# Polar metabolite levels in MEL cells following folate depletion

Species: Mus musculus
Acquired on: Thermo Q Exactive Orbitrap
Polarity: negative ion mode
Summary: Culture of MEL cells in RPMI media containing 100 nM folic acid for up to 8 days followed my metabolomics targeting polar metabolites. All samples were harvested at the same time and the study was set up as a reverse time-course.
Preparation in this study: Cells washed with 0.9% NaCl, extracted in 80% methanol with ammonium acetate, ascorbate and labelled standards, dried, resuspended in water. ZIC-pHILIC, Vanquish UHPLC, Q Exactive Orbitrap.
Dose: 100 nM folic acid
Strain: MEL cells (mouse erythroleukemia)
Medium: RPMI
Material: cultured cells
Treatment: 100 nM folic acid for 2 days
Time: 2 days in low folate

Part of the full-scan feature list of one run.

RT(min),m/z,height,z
7.40,94.981,5.5e6,-
7.40,85.030,9.6e5,-
7.40,87.009,7.8e5,-
7.44,114.056,3.1e7,1
7.44,120.070,1.5e6,-
7.44,391.034,1.1e6,-
7.48,191.020,2.3e7,1
7.59,87.009,7.7e5,-
7.63,347.027,1.1e6,-
7.63,151.062,1.1e6,1
7.63,130.015,6.1e5,-
7.67,180.067,9.9e6,1
7.67,202.049,6.2e5,1
7.71,190.094,4.2e6,-
7.75,94.981,7.2e6,-
7.75,111.009,2.2e6,-
7.75,105.020,1.4e6,1
7.75,100.986,1.4e6,-
7.75,166.055,7.8e5,-
7.86,130.015,9.2e5,-
7.90,99.009,1.1e6,-
7.98,403.557,3.1e6,2
7.98,254.698,1.8e6,3
7.98,808.125,1.3e6,1
8.01,383.048,3.1e6,-
8.01,111.009,2.2e6,-
8.01,172.958,6.6e5,-
8.17,94.981,7.7e6,-
8.17,130.015,1.1e6,1
8.25,287.053,5.0e6,1
8.25,99.009,1.0e6,-
8.25,111.020,7.9e5,-
8.32,94.981,7.8e6,-
8.32,89.025,2.0e6,-
8.36,381.033,9.8e5,1
8.36,305.046,6.7e5,-
8.40,245.044,1.9e7,1
8.40,211.002,1.9e7,1
8.40,403.030,2.8e6,1
8.40,163.025,2.3e6,1
8.40,401.014,1.2e6,1
8.44,165.041,1.1e7,1
8.44,335.044,2.9e6,1
8.44,309.064,2.0e6,-
8.44,96.970,1.3e6,-
8.44,365.055,7.7e5,-
8.44,307.049,7.6e5,1
8.44,353.054,7.4e5,1
8.44,572.083,7.1e5,1
8.48,135.030,3.5e7,1
8.48,279.054,6.3e6,1
8.48,278.057,1.2e6,-
8.48,334.048,6.6e5,-
8.51,252.055,4.8e6,1
8.51,327.058,3.3e6,-
8.55,96.970,1.4e7,-
8.55,199.002,1.3e6,-
8.55,270.946,1.1e6,-
8.55,272.945,9.6e5,-
8.55,92.928,9.2e5,-
8.59,89.025,2.8e6,-
8.67,98.967,1.0e7,-
8.67,128.036,2.7e6,-
8.67,87.009,1.6e6,-
8.67,227.008,9.8e5,-
8.67,294.994,6.2e5,-
8.70,214.997,1.9e6,-
8.70,326.066,1.1e6,-
8.70,180.991,1.1e6,-
8.70,112.986,7.8e5,-
8.74,145.015,6.6e7,1
8.74,244.023,3.1e6,1
8.74,118.051,2.3e6,-
8.74,94.925,1.6e6,-
8.74,115.004,1.5e6,-
8.74,208.935,1.3e6,-
8.74,144.007,9.5e5,-
8.74,290.089,8.4e5,-
8.74,319.008,8.4e5,1
8.74,216.994,6.2e5,-
8.78,215.033,7.8e7,1
8.78,96.970,2.8e7,1
8.78,173.010,1.8e7,1
8.78,128.036,4.9e6,1
8.78,175.025,4.3e6,1
8.78,206.031,2.3e6,-
8.78,174.041,2.1e6,1
8.78,117.020,1.9e6,-
8.78,105.020,1.6e6,-
8.78,245.008,1.5e6,-
8.78,161.010,1.3e6,-
8.78,226.988,1.1e6,-
8.82,226.997,1.9e8,1
8.82,208.986,1.9e7,1
8.82,142.999,1.5e7,1
8.82,226.013,8.7e6,1
8.82,99.009,7.0e6,1
8.82,118.051,5.4e6,1
8.82,111.009,5.3e6,1
8.82,112.988,2.8e6,1
8.82,308.100,2.4e6,1
8.82,367.107,1.9e6,1
8.82,92.928,1.9e6,-
8.82,85.030,1.7e6,-
8.82,123.062,1.0e6,-
8.86,154.063,5.1e6,1
8.86,378.099,2.5e6,1
8.89,292.073,1.8e7,1
8.89,242.081,6.2e6,1
8.89,101.025,1.5e6,-
8.89,132.868,1.3e6,-
8.89,134.865,9.1e5,-
8.89,197.808,7.9e5,-
8.89,113.025,7.0e5,-
8.93,163.074,2.9e6,-
8.93,664.121,7.1e5,1
8.97,318.097,2.1e7,1
8.97,171.007,1.4e7,1
8.97,256.096,2.3e6,1
8.97,197.023,2.0e6,1
8.97,382.552,1.3e6,-
8.97,436.161,6.6e5,-
9.01,130.051,3.1e7,1
9.01,211.002,4.2e6,1
9.01,195.052,1.1e6,-
9.04,165.041,4.8e6,1
9.04,310.115,1.0e6,1
9.04,353.091,9.2e5,-
9.08,130.015,8.4e5,-
9.12,89.025,5.5e6,-
9.12,379.070,3.3e6,1
9.12,100.986,8.3e5,-
9.12,378.074,8.1e5,-
9.12,694.134,6.1e5,1
9.16,147.030,1.1e7,1
9.16,88.041,1.1e7,-
9.16,346.057,5.2e6,1
9.16,383.048,4.1e6,1
9.16,179.057,3.2e6,-
9.16,101.025,2.2e6,-
9.16,71.014,1.7e6,-
9.16,397.081,1.2e6,1
9.16,161.046,1.0e6,1
9.16,374.115,1.0e6,1
9.16,119.035,9.9e5,1
9.16,401.059,8.8e5,1
9.16,391.034,8.8e5,1
9.16,143.035,8.2e5,-
9.16,381.033,8.0e5,1
9.23,189.005,1.7e6,1
9.23,165.020,9.0e5,-
9.23,363.075,6.8e5,-
9.27,662.106,1.4e7,1
9.27,94.981,7.9e6,-
9.27,540.055,5.1e6,1
9.27,294.030,2.3e6,1
9.27,365.038,2.2e6,-
9.31,145.062,2.6e7,1
9.31,367.053,1.7e7,1
9.31,375.039,3.4e6,-
9.31,111.009,2.9e6,-
9.31,218.067,1.6e6,-
9.31,123.902,1.5e6,-
9.31,197.007,1.5e6,-
9.31,393.049,1.3e6,-
9.31,127.052,9.6e5,-
9.31,102.020,7.8e5,-
9.35,838.142,6.7e6,1
9.35,374.043,2.4e6,-
9.35,83.014,7.0e5,-
9.38,175.025,4.8e9,-
9.38,350.050,1.7e6,-
9.42,175.032,3.3e7,-
9.42,174.018,1.4e7,-
9.42,174.962,7.0e6,-
9.42,175.011,6.4e6,-
9.42,389.014,1.5e6,-
9.42,86.001,1.5e6,-
9.46,175.017,3.7e7,-
9.46,175.015,1.6e7,-
9.46,373.040,1.5e7,-
9.46,71.014,3.4e6,-
9.46,85.030,2.1e6,-
9.50,175.087,1.2e7,-
9.50,113.025,5.7e6,-
9.50,360.047,3.5e6,-
9.50,175.052,3.2e6,-
9.50,176.106,1.9e6,-
9.54,175.025,6.0e9,1
9.54,87.009,1.3e7,-
9.54,131.047,8.1e6,-
9.54,351.081,2.8e6,-
9.54,375.005,1.6e6,-
9.57,351.058,4.3e8,1
9.57,115.004,8.0e7,1
9.57,175.018,4.2e7,-
9.57,175.036,1.5e7,-
9.57,175.102,1.2e7,-
9.57,174.965,1.2e7,-
9.57,99.009,1.9e6,-
9.57,91.745,8.4e5,-
9.61,358.048,6.2e6,-
9.61,174.975,1.8e6,-
9.65,174.992,1.8e6,-
9.69,482.110,6.5e6,1
9.69,613.164,4.2e6,-
9.69,504.092,1.7e6,1
9.72,306.077,1.8e8,1
9.72,152.535,1.4e7,2
9.72,127.004,5.5e6,-
9.72,135.030,3.5e6,-
9.72,309.081,2.5e6,-
9.76,174.946,2.3e6,-
9.76,197.007,1.1e6,-
9.80,534.124,1.6e7,1
9.80,96.970,7.4e6,-
9.80,102.056,5.4e6,-
9.80,665.178,3.9e6,-
9.80,390.082,2.2e6,-
9.80,893.229,1.0e6,-
9.84,104.036,7.4e6,-
9.84,358.092,5.4e6,1
9.84,214.049,3.3e6,-
9.84,74.025,2.3e6,-
9.84,489.144,1.5e6,-
9.84,168.044,1.3e6,-
9.84,78.959,1.0e6,-
9.84,112.988,9.4e5,-
9.84,152.012,9.3e5,-
9.87,146.046,5.9e8,1
9.87,128.036,3.9e7,1
9.87,359.044,2.2e7,-
9.87,244.060,1.9e7,1
9.87,102.056,1.7e7,1
9.87,329.113,1.5e7,1
9.87,182.059,8.3e6,-
9.87,505.145,4.5e6,1
9.87,344.061,2.9e6,-
9.87,122.986,1.4e6,-
9.87,717.194,1.3e6,-
9.87,322.079,1.1e6,-
9.91,168.028,3.3e6,-
9.91,146.041,3.2e6,-
9.91,315.082,2.7e6,-
9.91,175.036,2.2e6,-
9.91,147.043,2.1e6,-
9.91,152.060,1.9e6,-
9.91,146.054,1.7e6,-
9.91,146.105,9.8e5,-
9.91,201.022,9.4e5,-
9.95,145.987,7.7e5,-
9.99,267.073,9.2e5,-
9.99,255.234,8.3e5,-
9.99,100.986,6.1e5,-
10.03,94.981,7.5e6,-
10.03,278.089,1.6e6,-
10.06,132.031,4.3e7,1
10.06,375.039,3.5e6,1
10.06,137.041,2.2e6,-
10.06,278.999,9.8e5,-
10.06,88.041,7.9e5,-
10.06,154.013,7.5e5,-
10.06,330.045,6.8e5,-
10.10,229.012,3.2e6,1
10.14,367.053,1.8e7,-
10.14,426.024,7.9e6,1
10.14,115.004,4.8e6,-
10.14,393.050,1.3e6,1
10.14,346.057,9.7e5,1
10.18,337.057,3.3e7,1
10.18,385.064,4.0e6,1
10.18,513.089,3.0e6,1
10.18,487.102,2.6e6,1
10.18,125.047,8.4e5,-
10.18,211.002,8.4e5,-
10.25,313.045,3.4e6,1
10.29,302.534,9.2e6,2
10.29,135.030,3.8e6,-
10.29,294.051,1.8e6,1
10.33,606.077,2.9e7,1
10.33,117.020,1.1e7,1
10.33,345.024,4.9e6,1
10.33,613.144,2.2e6,1
10.33,99.009,8.1e5,-
10.37,94.981,7.4e6,-
10.37,168.991,3.9e6,1
10.37,96.970,3.3e6,-
10.37,361.019,2.4e6,1
10.37,338.990,7.0e5,-
10.40,258.039,3.7e6,1
10.48,368.057,2.6e6,-
10.48,100.986,9.7e5,-
10.52,111.009,1.6e6,1
10.56,191.020,2.6e7,1
10.56,347.041,2.8e6,1
10.56,87.009,2.5e6,1
10.56,99.009,1.1e6,-
10.60,147.030,1.5e7,1
10.60,145.015,1.1e7,1
10.60,209.031,4.0e6,1
10.60,101.025,3.8e6,1
10.60,383.048,1.8e6,1
10.60,401.059,1.1e6,1
10.60,130.023,6.7e5,1
10.67,96.970,8.3e6,-
10.67,229.012,2.2e6,1
10.67,409.045,2.2e6,1
10.67,391.034,2.1e6,1
10.67,100.986,1.0e6,-
10.71,407.029,1.2e6,1
10.71,427.055,7.7e5,1
10.75,135.030,4.6e6,-
10.75,288.997,1.4e6,1
10.75,480.984,9.5e5,1
10.75,425.040,9.0e5,1
10.75,307.008,6.7e5,-
10.79,194.947,9.0e6,-
10.79,176.936,4.4e6,-
10.79,357.001,1.4e6,1
10.79,292.924,1.2e6,-
10.79,216.929,7.7e5,-
10.79,314.906,6.6e5,-
10.83,259.023,6.8e6,-
10.83,333.060,5.9e6,1
10.83,78.959,2.5e6,-
10.83,333.028,1.8e6,1
10.83,168.991,1.4e6,-
10.83,174.947,7.4e5,-
10.86,96.970,3.0e7,-
10.86,349.023,1.7e6,1
10.86,351.039,1.3e6,1
10.86,133.009,1.0e6,-
10.86,221.061,6.3e5,-
10.90,133.015,1.8e8,1
10.90,115.004,1.4e7,1
10.90,275.022,9.5e6,1
10.90,317.033,2.5e6,1
10.90,274.026,2.3e6,-
10.90,84.009,6.7e5,-
10.94,90.972,1.4e6,-
10.94,133.010,1.2e6,-
10.94,133.019,9.8e5,-
10.94,309.047,9.4e5,1
10.94,308.993,8.7e5,-
10.94,316.037,7.5e5,-
10.98,179.057,8.4e6,1
10.98,289.034,3.5e6,1
10.98,603.968,7.3e5,-
10.98,625.939,7.0e5,1
10.98,506.021,6.4e5,-
11.02,263.476,7.7e6,2
11.02,527.958,6.5e6,1
11.02,264.474,9.5e5,-
11.04,505.990,8.6e7,1
11.04,517.475,9.1e5,2
11.06,426.024,1.5e7,1
11.06,516.974,3.0e6,1
11.06,543.936,2.8e6,1
11.06,78.959,2.8e6,-
11.06,271.465,2.1e6,1
11.06,524.963,1.6e6,1
11.06,252.491,1.3e6,-
11.06,278.953,6.9e5,2
11.06,558.914,6.8e5,1
11.09,285.050,1.0e7,1
11.09,346.057,7.8e5,-
11.17,565.050,1.6e7,1
11.17,402.997,3.1e6,1
11.21,308.979,4.3e6,1
11.21,282.021,2.9e6,2
11.21,211.002,9.4e5,-
11.25,135.030,3.5e7,1
11.25,207.015,1.3e7,1
11.25,289.116,1.1e6,1
11.25,309.507,6.3e5,-
11.28,423.024,6.3e6,1
11.28,189.052,1.7e6,1
11.28,422.028,1.6e6,-
11.28,391.034,1.5e6,1
11.28,173.010,1.2e6,-
11.28,742.074,9.6e5,1
11.32,393.009,1.4e6,-
11.44,259.023,1.5e7,1
11.44,425.082,3.9e6,1
11.44,154.976,1.7e6,-
11.44,429.089,1.0e6,1
11.44,362.998,8.3e5,1
11.48,184.986,7.1e6,1
11.48,373.102,3.1e6,1
11.52,468.068,1.6e6,1
11.55,94.981,6.3e6,-
11.55,100.986,8.9e5,-
11.59,367.053,1.4e6,1
11.75,465.984,4.6e6,1
11.75,313.005,1.4e6,1
11.75,243.473,8.5e5,2
11.75,386.018,7.2e5,1
11.83,205.036,2.2e6,1
11.87,94.981,5.6e6,-
11.87,89.025,1.3e6,1
